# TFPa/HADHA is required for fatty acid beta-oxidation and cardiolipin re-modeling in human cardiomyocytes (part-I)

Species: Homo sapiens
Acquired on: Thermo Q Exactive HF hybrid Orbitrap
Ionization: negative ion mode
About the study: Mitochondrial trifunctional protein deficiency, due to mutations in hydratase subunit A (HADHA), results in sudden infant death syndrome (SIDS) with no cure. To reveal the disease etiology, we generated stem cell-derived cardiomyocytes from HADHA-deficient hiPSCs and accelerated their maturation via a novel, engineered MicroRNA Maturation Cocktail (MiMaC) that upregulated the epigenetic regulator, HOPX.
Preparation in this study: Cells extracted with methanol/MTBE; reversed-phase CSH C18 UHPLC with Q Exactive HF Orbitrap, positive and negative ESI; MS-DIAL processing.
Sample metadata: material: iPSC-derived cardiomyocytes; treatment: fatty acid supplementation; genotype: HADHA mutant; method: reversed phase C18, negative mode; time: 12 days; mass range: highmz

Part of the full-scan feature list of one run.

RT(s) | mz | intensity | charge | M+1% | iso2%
738 | 1545.247 | 5.4e4 | - | - | -
738 | 1322.050 | 3.2e4 | - | - | -
738 | 1506.336 | 2.7e4 | 1 | 125 | -
738 | 1339.056 | 2.6e4 | - | - | -
738 | 1294.028 | 1.6e5 | 1 | 63 | -
738 | 1389.049 | 9.4e4 | - | - | -
738 | 1238.038 | 6.9e4 | - | - | -
738 | 1231.985 | 6.1e4 | - | - | -
738 | 1628.767 | 5.8e4 | - | - | -
738 | 1316.079 | 5.4e4 | 1 | 105 | -
738 | 1644.790 | 5.0e4 | 1 | 39 | -
738 | 1435.133 | 4.7e4 | - | - | -
738 | 1363.019 | 4.3e4 | - | - | -
738 | 1215.965 | 4.3e4 | - | - | -
738 | 1306.372 | 4.1e4 | - | - | -
738 | 1615.752 | 3.7e4 | - | - | -
738 | 1684.408 | 3.7e4 | - | - | -
738 | 1392.081 | 3.6e4 | 1 | 68 | -
738 | 1281.364 | 3.4e4 | - | - | -
738 | 1267.346 | 3.2e4 | - | - | -
738 | 1547.235 | 2.6e4 | - | - | -
738 | 1378.430 | 2.4e4 | 1 | 97 | -
738 | 1590.288 | 2.4e4 | - | - | -
738 | 1981.662 | 2.4e4 | - | - | -
738 | 1580.132 | 2.4e4 | - | - | -
738 | 1418.149 | 2.3e4 | 1 | 75 | -
738 | 1299.301 | 2.2e4 | - | - | -
738 | 1512.350 | 1.4e5 | 1 | 46 | 17
738 | 1624.343 | 5.6e4 | - | - | -
738 | 1563.203 | 3.2e4 | 1 | 85 | -
738 | 1687.415 | 3.0e4 | - | - | -
738 | 1208.261 | 2.6e4 | 1 | 81 | -
738 | 1644.359 | 2.6e4 | - | - | -
738 | 1270.269 | 2.2e4 | 1 | 98 | 80
739 | 1280.359 | 4.6e4 | - | - | -
739 | 1307.376 | 3.8e4 | 1 | 105 | -
739 | 1546.245 | 3.7e4 | - | - | -
739 | 1544.193 | 2.4e4 | - | - | -
739 | 1295.377 | 2.3e4 | - | - | -
739 | 1284.276 | 2.4e4 | - | - | -
740 | 1322.406 | 4.4e4 | - | - | -
740 | 1309.394 | 2.9e4 | 1 | 43 | -
740 | 1294.375 | 2.8e4 | - | - | -
740 | 1420.479 | 2.3e4 | 1 | 90 | -
741 | 1552.385 | 5.6e4 | 1 | 118 | -
741 | 1562.402 | 1.1e5 | 1 | 121 | 72
741 | 1672.824 | 4.2e4 | - | - | -
741 | 1323.412 | 3.5e4 | 1 | 34 | -
741 | 1348.420 | 3.4e4 | 1 | 101 | -
741 | 1351.442 | 2.9e4 | 1 | 39 | -
741 | 1362.020 | 2.7e4 | - | - | -
741 | 1250.309 | 2.2e4 | 1 | 110 | -
742 | 1337.428 | 2.5e4 | - | - | -
743 | 1552.303 | 1.9e5 | 1 | 124 | 96
743 | 1444.180 | 1.9e5 | - | - | -
743 | 1625.345 | 7.4e4 | 1 | 89 | 55
743 | 1228.250 | 6.3e4 | 1 | 113 | -
743 | 1669.395 | 6.0e4 | 1 | 48 | -
743 | 1685.411 | 6.0e4 | 1 | 71 | -
743 | 1684.831 | 5.9e4 | 1 | 123 | 80
743 | 1446.183 | 5.4e4 | - | - | -
743 | 1670.815 | 5.3e4 | 1 | 135 | -
743 | 1488.227 | 5.2e4 | - | - | -
743 | 1391.470 | 4.3e4 | 1 | 94 | -
743 | 1206.209 | 4.3e4 | 1 | 70 | 26
743 | 1364.453 | 4.1e4 | 1 | 94 | 42
743 | 1350.435 | 4.1e4 | - | - | -
743 | 1220.224 | 3.7e4 | 1 | 81 | -
743 | 1214.236 | 3.5e4 | 1 | 96 | -
743 | 1436.132 | 3.4e4 | 1 | 70 | -
743 | 1342.105 | 3.4e4 | - | - | -
743 | 1417.151 | 3.2e4 | - | - | -
743 | 1656.800 | 3.1e4 | 1 | 102 | 63
743 | 1848.556 | 3.1e4 | 1 | 148 | -
743 | 1545.195 | 3.0e4 | - | - | -
743 | 1547.233 | 2.7e4 | - | - | -
743 | 1378.469 | 2.7e4 | 1 | 81 | -
743 | 1336.421 | 2.7e4 | - | - | -
743 | 1260.084 | 2.7e4 | - | - | -
743 | 1564.202 | 2.5e4 | - | - | -
743 | 1698.848 | 2.4e4 | 1 | 144 | 81
743 | 1524.189 | 2.4e4 | - | - | -
743 | 1383.393 | 2.4e4 | 1 | 112 | -
743 | 1746.374 | 2.4e4 | 1 | 75 | 48
743 | 1292.358 | 2.3e4 | - | - | -
743 | 1300.304 | 2.3e4 | - | - | -
743 | 1615.277 | 2.3e4 | - | - | -
743 | 1327.327 | 2.3e4 | 1 | 87 | -
743 | 1324.338 | 2.2e4 | 1 | 107 | -
743 | 1201.222 | 2.2e4 | - | - | -
743 | 1644.482 | 6.1e4 | 1 | 133 | 85
743 | 1242.266 | 5.5e4 | 1 | 104 | -
743 | 1556.308 | 4.8e4 | - | - | -
743 | 1390.467 | 3.1e4 | - | - | -
743 | 1868.572 | 2.5e4 | - | - | -
743 | 1642.357 | 2.4e4 | 1 | 125 | -
743 | 1254.310 | 2.4e4 | - | - | -
743 | 1866.570 | 2.4e4 | - | - | -
743 | 1728.356 | 2.2e4 | - | - | -
743 | 1630.465 | 3.2e4 | 1 | 135 | -
743 | 1647.487 | 2.5e4 | - | - | -
744 | 1270.297 | 6.5e4 | 1 | 98 | -
744 | 1284.313 | 5.8e4 | - | - | -
744 | 1256.282 | 5.1e4 | 1 | 77 | -
744 | 1714.871 | 3.6e4 | 1 | 46 | -
744 | 1202.228 | 3.4e4 | 1 | 79 | 67
744 | 1433.519 | 3.2e4 | - | - | -
744 | 1407.506 | 3.2e4 | - | - | -
744 | 1393.487 | 3.0e4 | 1 | 36 | -
744 | 1547.212 | 3.0e4 | - | - | -
744 | 1547.239 | 2.3e4 | - | - | -
744 | 1234.240 | 2.3e4 | 1 | 96 | -
745 | 1216.244 | 4.8e4 | 1 | 85 | 66
745 | 1230.257 | 4.1e4 | 1 | 62 | 42
745 | 1726.879 | 4.0e4 | - | - | -
745 | 1248.255 | 3.8e4 | 1 | 98 | 39
745 | 1262.271 | 3.3e4 | 1 | 91 | -
745 | 1432.515 | 2.6e4 | - | - | -
745 | 1420.518 | 2.2e4 | 1 | 94 | -
745 | 1285.316 | 5.7e4 | - | - | -
745 | 1244.274 | 5.4e4 | - | - | -
745 | 1298.328 | 4.9e4 | - | - | -
745 | 1406.502 | 3.7e4 | - | - | -
745 | 1434.530 | 3.2e4 | - | - | -
746 | 1435.534 | 2.3e4 | - | - | -
746 | 1312.344 | 5.9e4 | 1 | 97 | -
746 | 1258.290 | 4.9e4 | - | - | -
746 | 1326.359 | 4.7e4 | - | - | -
746 | 1299.331 | 4.4e4 | - | - | -
746 | 1712.863 | 4.2e4 | 1 | 127 | -
746 | 1272.304 | 4.0e4 | - | - | -
746 | 1728.886 | 3.6e4 | - | - | -
746 | 1290.302 | 3.6e4 | 1 | 80 | 33
746 | 1448.549 | 2.6e4 | 1 | 93 | -
746 | 1296.354 | 2.5e4 | 1 | 80 | -
746 | 1276.285 | 2.1e4 | - | - | -
746 | 1474.564 | 2.1e4 | 1 | 109 | -
746 | 1245.279 | 4.4e4 | 1 | 67 | 41
747 | 1211.310 | 6.5e4 | 1 | 31 | -
747 | 1727.881 | 5.4e4 | - | - | -
747 | 1260.291 | 3.6e4 | - | - | -
747 | 1476.577 | 2.5e4 | - | - | -
748 | 1502.196 | 2.6e4 | - | - | -
748 | 1354.391 | 6.6e4 | 1 | 91 | -
748 | 1286.319 | 6.2e4 | 1 | 60 | -
748 | 1327.361 | 5.2e4 | - | - | -
748 | 1340.373 | 4.3e4 | 1 | 98 | -
748 | 1314.349 | 4.1e4 | - | - | -
748 | 1259.294 | 4.0e4 | - | - | -
748 | 1304.318 | 3.4e4 | 1 | 72 | 24
748 | 1239.342 | 3.2e4 | - | - | -
748 | 1273.308 | 2.6e4 | 1 | 75 | 47
748 | 1338.402 | 2.5e4 | 1 | 93 | -
748 | 1490.594 | 2.4e4 | 1 | 97 | -
749 | 1288.320 | 2.8e4 | - | - | -
749 | 1346.365 | 2.5e4 | 1 | 88 | -
749 | 1238.338 | 8.6e4 | - | - | -
749 | 1300.336 | 4.8e4 | 1 | 77 | -
749 | 1754.909 | 3.5e4 | - | - | -
749 | 1332.348 | 3.1e4 | 1 | 79 | -
749 | 1756.919 | 3.1e4 | - | - | -
749 | 1315.353 | 2.5e4 | 1 | 65 | -
750 | 1280.385 | 9.7e4 | - | - | -
750 | 1328.366 | 5.5e4 | 1 | 77 | 57
750 | 1396.439 | 5.3e4 | 1 | 120 | -
750 | 1755.913 | 4.4e4 | - | - | -
750 | 1382.420 | 4.2e4 | 1 | 102 | -
750 | 1368.404 | 4.1e4 | 1 | 110 | -
750 | 1768.925 | 3.5e4 | - | - | -
750 | 1302.336 | 3.1e4 | - | - | -
750 | 1374.394 | 2.8e4 | - | - | -
750 | 1360.377 | 2.2e4 | - | - | -
750 | 1278.377 | 1.9e5 | - | - | -
751 | 1394.295 | 3.0e4 | 1 | 98 | -
751 | 1279.381 | 1.9e5 | - | - | -
751 | 1342.382 | 5.4e4 | 1 | 89 | 68
751 | 1438.485 | 5.1e4 | - | - | -
751 | 1398.442 | 4.9e4 | 1 | 50 | -
751 | 1410.450 | 4.8e4 | 1 | 112 | -
751 | 1356.395 | 4.4e4 | 1 | 57 | -
751 | 1424.466 | 3.8e4 | - | - | -
751 | 1770.935 | 3.4e4 | - | - | -
751 | 1281.389 | 3.3e4 | 1 | 49 | -
751 | 1388.412 | 2.9e4 | 1 | 88 | -
751 | 1798.968 | 2.8e4 | - | - | -
751 | 1375.397 | 2.7e4 | - | - | -
751 | 1422.497 | 2.3e4 | 1 | 70 | -
751 | 1533.646 | 2.1e4 | - | - | -
752 | 1320.424 | 1.6e5 | 1 | 93 | 50
752 | 1439.487 | 5.5e4 | - | - | -
752 | 1370.411 | 5.2e4 | 1 | 73 | 57
752 | 1384.426 | 4.9e4 | - | - | -
752 | 1769.928 | 4.5e4 | - | - | -
752 | 1797.961 | 4.2e4 | - | - | -
752 | 1425.467 | 3.8e4 | - | - | -
752 | 1416.443 | 3.0e4 | - | - | -
752 | 1386.429 | 3.0e4 | 1 | 66 | -
752 | 1783.945 | 2.2e4 | 1 | 74 | -
752 | 1358.396 | 2.2e4 | - | - | -
753 | 1337.450 | 5.2e4 | - | - | -
753 | 1452.498 | 3.4e4 | - | - | -
753 | 1385.432 | 3.2e4 | - | - | -
753 | 1417.444 | 2.3e4 | 1 | 44 | -
753 | 1336.446 | 1.5e5 | - | - | -
754 | 1412.459 | 4.3e4 | - | - | -
754 | 1812.982 | 3.1e4 | - | - | -
754 | 1413.463 | 3.9e4 | 1 | 75 | 47
754 | 1796.958 | 3.3e4 | - | - | -
754 | 1840.008 | 3.1e4 | - | - | -
754 | 1854.023 | 3.0e4 | - | - | -
754 | 1430.461 | 2.4e4 | - | - | -
754 | 1362.470 | 1.4e5 | 1 | 102 | 55
754 | 1480.532 | 4.7e4 | 1 | 115 | 74
754 | 1453.501 | 4.1e4 | - | - | -
754 | 1426.471 | 3.5e4 | 1 | 90 | 71
754 | 1440.490 | 3.5e4 | 1 | 61 | -
754 | 1466.516 | 3.2e4 | 1 | 99 | 89
754 | 1494.545 | 3.1e4 | 1 | 130 | -
755 | 1810.973 | 3.0e4 | 1 | 135 | -
755 | 1365.482 | 2.8e4 | 1 | 54 | -
755 | 1454.504 | 3.9e4 | - | - | -
755 | 1458.490 | 2.7e4 | 1 | 94 | 41
755 | 1509.565 | 3.0e4 | - | - | -
756 | 1522.580 | 3.4e4 | - | - | -
756 | 1508.563 | 2.7e4 | - | - | -
756 | 1455.509 | 2.6e4 | 1 | 85 | -
757 | 1432.549 | 1.9e5 | 1 | 107 | 63
757 | 1404.517 | 9.0e4 | 1 | 108 | 62
757 | 1523.582 | 3.7e4 | 1 | 70 | 41
757 | 1496.551 | 3.0e4 | 1 | 76 | 59
757 | 1469.522 | 2.4e4 | - | - | -
757 | 1564.626 | 3.1e4 | - | - | -
757 | 1536.593 | 2.7e4 | 1 | 126 | 90
758 | 1447.568 | 8.3e4 | - | - | -
758 | 1565.630 | 3.4e4 | 1 | 61 | -
758 | 1550.611 | 2.5e4 | 1 | 100 | -
758 | 1510.565 | 2.2e4 | - | - | -
758 | 1578.640 | 2.2e4 | - | - | -
758 | 1446.565 | 8.0e4 | - | - | -
758 | 1448.572 | 4.9e4 | - | - | -
759 | 1460.580 | 1.3e5 | 1 | 113 | 62
759 | 1474.596 | 1.4e5 | 1 | 111 | 62
759 | 1579.644 | 2.6e4 | - | - | -
760 | 1502.628 | 6.6e4 | 1 | 134 | 66
760 | 1516.644 | 5.8e4 | 1 | 127 | 69
760 | 1488.612 | 4.0e4 | 1 | 125 | 67
